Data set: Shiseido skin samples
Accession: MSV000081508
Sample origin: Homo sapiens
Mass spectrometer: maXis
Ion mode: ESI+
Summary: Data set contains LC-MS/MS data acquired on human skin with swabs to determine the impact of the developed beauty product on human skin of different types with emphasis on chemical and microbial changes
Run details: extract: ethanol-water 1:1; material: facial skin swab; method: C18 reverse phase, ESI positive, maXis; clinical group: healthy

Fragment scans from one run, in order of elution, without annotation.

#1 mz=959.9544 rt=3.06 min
• 366.1568; 2590
• 376.9002; 2233
• 377.1817; 3096
• 396.0977; 1875
• 421.1204; 2233
• 459.1442; 2053
• 509.8599; 2233
• 564.8221; 2262
• 597.1376; 2024
• 603.2042; 3364
• 604.1247; 2202
• 614.1160; 2620
• 737.3654; 2769
• 745.1915; 2173
• 857.7740; 1935
• 950.9841; 2233
• 956.1037; 1846
• 959.9597; 10000

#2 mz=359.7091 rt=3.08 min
• 89.0609; 5320
• 133.0861; 10000
• 166.0869; 2741
• 177.1109; 4938
• 188.1006; 5283
• 207.0514; 4235
• 218.1003; 3387
• 233.0681; 2805
• 240.1158; 3516
• 254.1417; 1831
• 283.1721; 2641
• 284.1343; 3624
• 307.1779; 4534
• 321.1227; 3689
• 337.1680; 2477
• 337.6787; 2450
• 351.1994; 6820
• 351.7037; 3770

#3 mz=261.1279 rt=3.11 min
• 167.0723; 740
• 173.0338; 512
• 184.1361; 718
• 186.0416; 590
• 194.9953; 468
• 195.0479; 880
• 195.0823; 468
• 222.0639; 484
• 222.1685; 428
• 225.8857; 562
• 233.0815; 468
• 236.9607; 556
• 242.0294; 462
• 243.0257; 490
• 245.0788; 651
• 249.0835; 501
• 259.0441; 562
• 261.1297; 10000

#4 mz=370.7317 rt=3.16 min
• 87.0420; 1307
• 89.0592; 3733
• 117.0884; 1575
• 124.0819; 1370
• 133.0836; 10000
• 144.0800; 1669
• 155.1106; 1748
• 177.1114; 7339
• 199.1232; 3542
• 210.1151; 1622
• 221.1353; 2756
• 253.1304; 1385
• 272.8838; 1606
• 276.1499; 1654
• 283.1753; 1417
• 314.1308; 1449
• 327.1993; 2803
• 362.7389; 2252

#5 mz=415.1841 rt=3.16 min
• 79.0529; 1257
• 89.0581; 3262
• 133.0839; 1582
• 155.0733; 1094
• 163.0241; 1376
• 177.1145; 2102
• 218.0941; 1246
• 233.0686; 2622
• 251.0779; 1116
• 252.1261; 1072
• 283.1751; 1072
• 304.1404; 1311
• 307.1579; 1669
• 320.1128; 1138
• 369.3687; 1506
• 385.1431; 1549
• 392.1832; 10000
• 392.6871; 2817

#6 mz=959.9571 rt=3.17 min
• 271.1174; 1670
• 337.1023; 1064
• 361.1667; 1342
• 442.8692; 1392
• 442.9867; 1310
• 448.8581; 1080
• 565.9535; 933
• 604.9697; 1211
• 628.7605; 1801
• 644.8912; 1604
• 734.3391; 1407
• 745.6910; 1080
• 807.3879; 1505
• 821.1467; 1179
• 824.9141; 900
• 834.8281; 1489
• 957.9846; 1538
• 959.9625; 10000

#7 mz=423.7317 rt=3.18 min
• 99.0469; 7214
• 141.0456; 7041
• 167.0640; 8431
• 179.0712; 10000
• 189.0246; 8258
• 225.0803; 6174
• 226.0750; 7214
• 275.1053; 5825
• 315.8484; 9043
• 327.1138; 7653
• 371.1620; 7480
• 375.8592; 7041
• 378.3790; 5825
• 392.1992; 5825
• 403.8997; 5738
• 406.2118; 6174
• 414.9102; 6174
• 415.4485; 6260

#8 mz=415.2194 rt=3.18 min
• 116.0467; 6693
• 134.0854; 5617
• 189.0425; 8388
• 193.0660; 10000
• 230.1095; 6156
• 243.8648; 8773
• 258.9341; 5617
• 287.1434; 7154
• 311.1587; 5617
• 317.0704; 8152
• 317.3746; 9076
• 326.8362; 5462
• 332.8772; 7229
• 366.1574; 5846
• 368.8692; 8152
• 369.3152; 7080
• 378.8576; 5539
• 407.2158; 7384

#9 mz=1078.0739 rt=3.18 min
• 157.0458; 1375
• 157.0818; 10000
• 158.0862; 1294
• 451.0152; 600
• 586.4327; 418

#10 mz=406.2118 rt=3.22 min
• 89.0588; 754
• 125.0583; 246
• 133.0847; 1081
• 144.0763; 522
• 175.0979; 271
• 177.1103; 544
• 188.0989; 505
• 195.1202; 251
• 221.1372; 286
• 254.1395; 286
• 283.1727; 294
• 299.9099; 265
• 310.9552; 269
• 388.8857; 259
• 395.7292; 607
• 396.2223; 354
• 403.7134; 497
• 406.2161; 10000

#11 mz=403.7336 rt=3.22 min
• 89.0630; 6460
• 133.0845; 10000
• 134.0838; 1443
• 177.1117; 6050
• 189.0426; 2776
• 210.1125; 3621
• 232.1266; 1443
• 232.9436; 2383
• 254.1477; 2257
• 283.1692; 2102
• 284.3167; 1709
• 286.1727; 1505
• 347.1807; 1443
• 354.4061; 1677
• 370.8834; 1505
• 381.7202; 1740
• 385.1276; 1677
• 395.2237; 2619

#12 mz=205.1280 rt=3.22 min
• 134.9398; 200
• 173.0139; 287
• 178.1221; 1385
• 178.2265; 75
• 196.1104; 279
• 196.1365; 322
• 205.1292; 10000

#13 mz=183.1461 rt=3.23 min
• 97.9679; 1334
• 100.0713; 1505
• 125.0583; 611
• 141.9584; 701
• 142.9626; 611
• 156.1366; 10000
• 157.1397; 1534
• 158.1484; 767
• 159.8247; 417
• 159.9689; 462
• 161.0984; 447
• 162.0065; 1364
• 164.9664; 589
• 166.9857; 730
• 179.1097; 536
• 183.1491; 7734

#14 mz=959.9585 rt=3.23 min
• 140.1642; 1349
• 321.9253; 2676
• 389.9192; 1422
• 427.3634; 1976
• 451.4962; 2145
• 481.6989; 1638
• 567.9975; 1566
• 596.8702; 2241
• 688.2401; 1783
• 721.8339; 2434
• 730.2070; 1494
• 800.6433; 1566
• 806.6867; 2361
• 842.6407; 1349
• 871.1808; 1807
• 956.4203; 1349
• 957.9524; 2434
• 959.9523; 10000

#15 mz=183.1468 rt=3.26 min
• 100.0739; 4138
• 113.9581; 799
• 148.9752; 1390
• 151.0581; 1885
• 156.1371; 10000
• 159.9692; 1182
• 160.9710; 1549
• 161.1066; 1661
• 174.9842; 1086
• 177.9743; 543
• 183.1486; 9746

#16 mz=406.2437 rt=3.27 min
• 89.0597; 7070
• 90.0705; 1015
• 107.0679; 1138
• 133.0851; 10000
• 140.0868; 1015
• 146.0948; 939
• 164.1116; 1129
• 172.0848; 892
• 175.1019; 920
• 177.1098; 6196
• 195.1321; 1034
• 201.0936; 1271
• 212.1366; 939
• 221.1372; 1945
• 221.1596; 883
• 283.1797; 1793
• 327.2057; 1091
• 390.8934; 1442

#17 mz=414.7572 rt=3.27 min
• 89.0568; 4470
• 90.0618; 1588
• 102.0673; 2354
• 130.0638; 1666
• 133.0853; 10000
• 144.0741; 1765
• 177.1122; 4844
• 189.1274; 1765
• 221.1379; 3196
• 233.0804; 1960
• 262.1079; 2294
• 274.1698; 2079
• 283.1761; 3589
• 370.2452; 2157
• 377.2720; 2177
• 394.7314; 1705
• 406.2461; 2646
• 413.2141; 2744

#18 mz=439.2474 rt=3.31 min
• 89.0830; 10000
• 90.0872; 1479
• 117.1203; 889
• 133.1201; 9980
• 134.1241; 1025
• 144.1174; 958
• 166.1324; 1490
• 177.1572; 4541
• 178.1650; 787
• 188.1529; 1365
• 210.1729; 1750
• 221.1936; 1124
• 232.1886; 1820
• 239.2114; 1158
• 254.2093; 1499
• 283.2498; 2231
• 327.2847; 931
• 428.3805; 971

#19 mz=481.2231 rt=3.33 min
• 133.1186; 10000
• 138.0939; 4231
• 175.0969; 4115
• 193.1171; 4616
• 212.0993; 4076
• 263.1698; 4732
• 266.2371; 4038
• 267.2104; 4231
• 318.2612; 4538
• 327.2865; 3963
• 392.7962; 3692
• 395.2845; 5346
• 464.9932; 3924
• 473.3816; 4732
• 478.4133; 4422
• 478.8678; 4154
• 479.0715; 5155
• 479.3873; 3692

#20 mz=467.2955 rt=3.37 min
• 89.0592; 8926
• 113.0588; 1432
• 131.0691; 1499
• 133.0861; 10000
• 177.1116; 2900
• 188.1032; 1787
• 221.1366; 1825
• 233.0703; 1287
• 239.1555; 1278
• 240.1094; 1710
• 251.0681; 1671
• 254.1424; 1153
• 283.1696; 1326
• 327.1993; 1210
• 352.8707; 1671
• 398.2487; 1450
• 439.2565; 1095
• 461.2699; 3313

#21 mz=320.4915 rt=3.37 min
• 147.0997; 3573
• 157.0972; 2656
• 158.9945; 2850
• 174.0680; 3477
• 197.0299; 4250
• 203.9088; 6472
• 234.9789; 3092
• 247.1053; 4686
• 249.0626; 2511
• 262.1253; 3913
• 265.1059; 3188
• 277.0939; 10000
• 278.0961; 7293
• 284.0454; 3621
• 293.0838; 2801
• 293.3563; 4298
• 303.1031; 6036
• 317.8847; 2367

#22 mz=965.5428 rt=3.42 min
• 271.0900; 524
• 370.8653; 714
• 377.1463; 524
• 502.2488; 714
• 508.1543; 517
• 548.8829; 550
• 598.8362; 504
• 599.8740; 641
• 622.9006; 504
• 643.9893; 910
• 747.1386; 530
• 791.6713; 550
• 805.2603; 537
• 815.2540; 648
• 858.3273; 557
• 902.7585; 602
• 933.0659; 641
• 965.5453; 10000

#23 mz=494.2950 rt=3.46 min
• 89.0613; 3870
• 133.0860; 6616
• 166.0879; 1792
• 177.1112; 10000
• 186.1092; 1458
• 221.1317; 1909
• 239.1463; 1423
• 287.1713; 2178
• 309.1934; 1876
• 322.0975; 1458
• 332.8542; 1525
• 344.7013; 1525
• 382.8592; 1642
• 389.4054; 1675
• 409.7789; 1993
• 428.0414; 1608
• 469.2553; 1792
• 471.8965; 1558

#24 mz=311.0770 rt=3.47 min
• 127.0542; 3670
• 156.0141; 10000
• 215.0224; 3206
• 218.0111; 3586
• 218.2222; 3586
• 219.1408; 4346
• 230.0573; 3333
• 236.0305; 3502
• 239.9219; 5103
• 247.8714; 3206
• 284.9883; 4178
• 286.9058; 4178
• 291.8933; 4006
• 293.2124; 2531
• 293.9880; 4090
• 299.9009; 3966
• 301.9051; 2995
• 302.6958; 4302

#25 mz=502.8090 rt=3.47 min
• 85.0388; 3333
• 89.0574; 2981
• 90.0604; 3364
• 131.0620; 4006
• 133.0856; 10000
• 155.0998; 2981
• 177.1153; 6509
• 232.8590; 3044
• 283.1676; 4294
• 322.0987; 3076
• 323.3841; 4136
• 376.1888; 3174
• 404.9671; 3430
• 405.1067; 3364
• 412.3601; 3813
• 426.3281; 3174
• 444.3456; 4070
• 452.7646; 3333

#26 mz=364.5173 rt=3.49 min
• 89.0604; 10000
• 133.0867; 8968
• 152.0559; 2301
• 155.0989; 1947
• 177.1128; 7253
• 189.0411; 1900
• 199.1258; 3316
• 219.1081; 2265
• 221.1345; 1911
• 227.0994; 3422
• 233.0661; 3445
• 240.1122; 2182
• 251.0770; 3963
• 277.0946; 4802
• 281.0843; 1616
• 283.1736; 2465
• 284.1399; 2442
• 357.1931; 2537

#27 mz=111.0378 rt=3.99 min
• 81.5186; 2369
• 90.5267; 10000
• 91.0266; 2118
• 94.0510; 671
• 99.5273; 2285
• 101.5224; 1824
• 108.5348; 1949

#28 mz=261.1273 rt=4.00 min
• 107.0861; 757
• 238.0495; 379
• 244.9793; 942
• 261.1284; 10000

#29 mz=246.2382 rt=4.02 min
• 139.1099; 612
• 154.0174; 858
• 228.2301; 1071
• 230.0338; 756
• 239.1335; 841
• 246.2419; 10000

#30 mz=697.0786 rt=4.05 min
• 89.0625; 7759
• 133.0791; 4709
• 163.1064; 4978
• 177.1116; 10000
• 190.1165; 4438
• 209.1167; 4036
• 211.1500; 5874
• 241.0946; 6772
• 327.2313; 4619
• 361.0942; 4709
• 405.0535; 6411
• 424.9972; 4619
• 513.8550; 4529
• 514.6683; 4844
• 621.0764; 5962
• 644.3340; 5249
• 694.3856; 4170
• 694.7276; 4438

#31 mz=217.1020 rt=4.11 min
• 174.9715; 1484
• 198.9640; 594
• 198.9749; 948
• 217.1029; 10000

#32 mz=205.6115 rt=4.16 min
• 83.0843; 2180
• 134.9409; 1410
• 136.0453; 2600
• 158.0950; 2952
• 163.0032; 1807
• 167.0855; 1718
• 176.0917; 4824
• 185.1015; 5264
• 188.9727; 1586
• 190.8091; 617
• 191.1798; 749
• 194.1064; 4097
• 195.1075; 1960
• 203.1075; 10000

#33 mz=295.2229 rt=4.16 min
• 107.0853; 807
• 133.1094; 1731
• 145.0623; 1077
• 157.1025; 1243
• 165.1264; 1077
• 167.1040; 974
• 176.1517; 1038
• 179.1477; 1603
• 180.1453; 1115
• 189.1121; 2563
• 212.0181; 1218
• 218.1116; 897
• 241.1715; 923
• 257.1046; 974
• 260.2062; 820
• 277.2191; 10000
• 278.2213; 2603
• 295.2228; 5537

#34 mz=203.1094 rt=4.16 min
• 109.0471; 2874
• 135.0575; 2317
• 160.0824; 939
• 167.9472; 3049
• 175.9990; 1613
• 185.1048; 4312
• 185.9233; 1965
• 194.1059; 10000
• 201.1594; 3020

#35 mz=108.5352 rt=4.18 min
• 90.1151; 1990
• 97.0270; 10000
• 100.0228; 4709

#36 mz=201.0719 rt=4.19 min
• 159.9661; 2327
• 176.9748; 983
• 178.9704; 1870
• 181.9861; 2086
• 183.1468; 1559
• 201.0750; 10000

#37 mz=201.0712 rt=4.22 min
• 97.9907; 1450
• 183.1533; 1065
• 193.9405; 1466
• 194.9813; 756
• 197.0259; 1466
• 201.0717; 10000

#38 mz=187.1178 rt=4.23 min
• 106.0380; 566
• 160.3133; 164
• 187.1202; 10000

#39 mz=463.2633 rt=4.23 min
• 89.0553; 2788
• 103.0744; 4846
• 133.0836; 4226
• 148.1029; 2705
• 177.1050; 4480
• 203.7656; 2957
• 218.0929; 2817
• 227.1197; 2874
• 283.1879; 2705
• 284.1418; 3042
• 322.8368; 3127
• 350.8812; 4197
• 383.2738; 2732
• 399.2719; 2930
• 424.3193; 3296
• 456.5607; 2817
• 461.3046; 3154
• 463.2673; 10000

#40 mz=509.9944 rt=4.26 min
• 166.0885; 2612
• 177.1175; 3550
• 233.0657; 3237
• 247.9297; 3438
• 302.0817; 2411
• 344.1499; 2411
• 387.2124; 2747
• 405.4436; 2500
• 433.9453; 2478
• 442.9760; 2500
• 451.4930; 3169
• 455.8190; 2856
• 464.0131; 3035
• 507.2961; 10000
• 507.4973; 7319
• 507.8048; 4978
• 508.0083; 4041
• 508.3091; 4041

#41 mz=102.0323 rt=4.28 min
• 79.0181; 8330
• 84.9586; 3091
• 84.9769; 2759
• 88.0233; 10000
• 97.0271; 836

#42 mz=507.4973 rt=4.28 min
• 89.0568; 3109
• 101.0631; 3343
• 103.0744; 8828
• 117.0905; 3079
• 133.0853; 4927
• 218.1043; 3373
• 386.8901; 3343
• 395.4770; 3315
• 395.9042; 3373
• 409.7295; 4222
• 426.1919; 3576
• 428.7411; 4106
• 459.2822; 3930
• 494.2759; 3960
• 498.4998; 10000
• 498.9968; 3606
• 504.7941; 3901
• 507.5013; 7682

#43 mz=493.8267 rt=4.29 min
• 89.0603; 2267
• 103.0747; 6479
• 110.1018; 2227
• 121.0687; 1842
• 133.0857; 10000
• 147.0989; 5669
• 161.1193; 2834
• 177.1113; 3240
• 183.9556; 1943
• 202.1183; 1781
• 232.9324; 1821
• 243.0991; 1984
• 335.8579; 1903
• 372.2034; 1903
• 387.8864; 1863
• 491.2455; 1923
• 491.2937; 2976
• 492.2938; 4292

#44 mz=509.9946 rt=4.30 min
• 89.0588; 8003
• 133.0846; 7168
• 145.0866; 3127
• 147.1019; 9629
• 177.1085; 4014
• 212.0915; 3572
• 221.1362; 3867
• 267.1606; 2759
• 283.1725; 3054
• 415.2636; 3079
• 478.1328; 2783
• 489.4911; 3892
• 498.4943; 6304
• 507.2962; 8745
• 507.4980; 10000
• 507.7971; 6895
• 508.0020; 3867
• 508.2959; 4607

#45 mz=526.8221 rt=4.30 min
• 103.0742; 10000
• 117.0890; 4863
• 121.0846; 3074
• 133.0855; 7866
• 134.0871; 4358
• 147.1009; 4060
• 166.0883; 3967
• 177.1046; 2935
• 177.1207; 3279
• 189.0368; 2959
• 210.1176; 3555
• 253.1561; 3831
• 301.1204; 2661
• 370.8978; 2776
• 371.9022; 2776
• 374.1682; 2729
• 524.0746; 2637
• 525.2991; 2776

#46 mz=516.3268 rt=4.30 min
• 87.0432; 3096
• 89.0622; 3157
• 101.0575; 3220
• 103.0751; 8296
• 117.0912; 4272
• 133.0869; 8516
• 147.0998; 2942
• 161.1116; 4612
• 177.1136; 10000
• 221.1355; 4954
• 232.1057; 3560
• 246.8852; 3313
• 262.9191; 3188
• 276.1495; 2971
• 283.1730; 3064
• 384.3600; 2817
• 402.7474; 3716
• 418.0285; 4055

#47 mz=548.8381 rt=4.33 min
• 89.0592; 2976
• 103.0737; 2244
• 124.0771; 2000
• 133.0853; 10000
• 137.0580; 1161
• 147.1019; 4185
• 161.0109; 1053
• 175.0851; 1200
• 177.1109; 5747
• 190.1208; 1493
• 327.2693; 1141
• 516.2634; 1063
• 518.6904; 1239
• 525.2831; 1376
• 526.9871; 2156
• 532.0730; 1395
• 535.2930; 1970
• 546.3671; 1298

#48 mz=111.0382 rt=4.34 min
• 74.9759; 3433
• 79.0181; 4507
• 88.0251; 3992
• 91.0258; 10000
• 96.8769; 1073
• 97.0281; 3992
• 99.0141; 4937
• 109.0181; 4463

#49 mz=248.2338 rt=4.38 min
• 118.9914; 5792
• 124.0878; 6821
• 149.0949; 5978
• 156.1741; 8781
• 156.2033; 10000
• 207.8924; 7380
• 226.9715; 2150
• 229.9884; 4485
• 230.9853; 9620
• 240.9300; 2150

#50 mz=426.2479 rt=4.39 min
• 103.0739; 9307
• 132.0737; 4517
• 147.1002; 3962
• 160.0883; 5991
• 170.0828; 4746
• 217.1431; 8755
• 304.8531; 4148
• 322.3908; 4470
• 365.8631; 3872
• 375.8731; 4055
• 382.2514; 4792
• 390.8531; 4978
• 400.8539; 4792
• 410.3660; 3916
• 417.7141; 4653
• 424.2151; 5161
• 424.2934; 6592
• 426.2534; 10000

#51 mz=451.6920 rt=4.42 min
• 103.0747; 4692
• 178.1055; 1804
• 196.9752; 1699
• 214.9816; 1909
• 221.0020; 1559
• 263.1683; 1576
• 315.1916; 1559
• 333.0164; 2102
• 359.1860; 1733
• 367.0228; 1909
• 390.9795; 1716
• 392.2299; 2014
• 431.1835; 5781
• 440.1853; 10000
• 440.6834; 4780
• 441.1867; 1611
• 448.7595; 1681
• 449.2585; 1699

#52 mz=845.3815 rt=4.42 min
• 199.0192; 4002
• 235.1839; 2037
• 241.1924; 2244
• 343.1657; 2707
• 357.0345; 1944
• 375.0522; 10000
• 453.3323; 2893
• 493.3269; 4719
• 511.3512; 6109
• 513.3726; 2082
• 551.2999; 2130
• 558.2710; 2639
• 642.1628; 2037
• 669.3611; 5137
• 670.3630; 2060
• 708.6975; 2360
• 739.0128; 2707
• 824.3920; 2105

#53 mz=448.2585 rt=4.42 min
• 96.0875; 2240
• 103.0745; 3621
• 141.0873; 2474
• 149.1217; 2031
• 155.0967; 2213
• 168.1026; 3464
• 187.1089; 2761
• 251.0789; 2135
• 265.9138; 2629
• 287.1455; 3411
• 291.1154; 2031
• 297.1804; 3203
• 298.2458; 2527
• 310.1527; 2162
• 313.1504; 2369
• 337.3894; 2500
• 445.7809; 2917
• 448.2614; 10000

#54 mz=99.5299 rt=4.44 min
• 91.0258; 10000

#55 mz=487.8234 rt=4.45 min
• 103.0749; 10000
• 117.0896; 3025
• 133.0854; 6514
• 161.1175; 1215
• 168.1077; 2200
• 175.1183; 1312
• 177.1158; 1761
• 209.1314; 1373
• 210.0994; 1191
• 224.1341; 2333
• 224.1583; 1410
• 283.1741; 1628
• 287.1418; 1447
• 350.1689; 1191
• 373.2067; 1482
• 384.8552; 1203
• 416.2123; 1628
• 479.2880; 1531

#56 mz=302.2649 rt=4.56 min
• 146.0557; 1494
• 148.0623; 2839
• 226.2122; 4541
• 227.2200; 1390
• 236.2379; 2751
• 236.8674; 1450
• 242.9090; 1376
• 246.2184; 1390
• 262.9338; 1553
• 264.2339; 2130
• 266.2459; 10000
• 267.2495; 3640
• 273.0258; 1405
• 284.2635; 1893
• 285.1888; 1790
• 285.2562; 1434
• 291.1276; 2915
• 302.2636; 4822

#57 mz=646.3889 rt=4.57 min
• 87.0467; 1140
• 89.0601; 1814
• 103.0735; 3092
• 104.0733; 1090
• 117.0914; 1734
• 124.0766; 1149
• 133.0890; 3291
• 147.1019; 4013
• 191.1230; 1546
• 221.1456; 1457
• 233.0680; 1437
• 328.1797; 1764
• 472.4736; 1437
• 479.7784; 1426
• 643.8883; 4727
• 644.0168; 1357
• 644.4002; 1457
• 646.3804; 10000

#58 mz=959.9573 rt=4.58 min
• 89.0613; 1417
• 133.0983; 1851
• 275.1997; 2441
• 401.1295; 1398
• 420.2828; 1555
• 451.8457; 1437
• 500.8951; 1359
• 532.7355; 1732
• 615.9177; 2617
• 638.7216; 1831
• 679.2411; 1929
• 698.9238; 1614
• 826.3207; 2815
• 828.7125; 2106
• 891.8628; 1575
• 902.5152; 1339
• 944.8219; 1614
• 959.9588; 10000

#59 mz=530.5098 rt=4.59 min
• 89.0597; 8159
• 103.0741; 6665
• 130.0818; 5176
• 133.0840; 8379
• 193.1102; 5264
• 251.0860; 4561
• 297.1895; 8555
• 305.1523; 5396
• 309.1879; 4343
• 309.8608; 4517
• 395.9865; 5176
• 397.8396; 5132
• 464.1919; 4343
• 473.6865; 5088
• 507.4892; 10000
• 527.3257; 7148
• 528.3520; 6055
• 528.5117; 4692

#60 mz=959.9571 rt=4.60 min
• 174.0965; 1581
• 265.0760; 2152
• 341.1470; 1562
• 376.0503; 1181
• 404.4147; 1353
• 504.8100; 1333
• 514.3010; 1257
• 536.3128; 1238
• 568.6743; 1581
• 613.2578; 1276
• 647.3892; 1676
• 653.6876; 1257
• 661.9585; 1276
• 674.7054; 1543
• 685.2233; 1714
• 756.9382; 1562
• 943.0548; 1276
• 959.9558; 10000
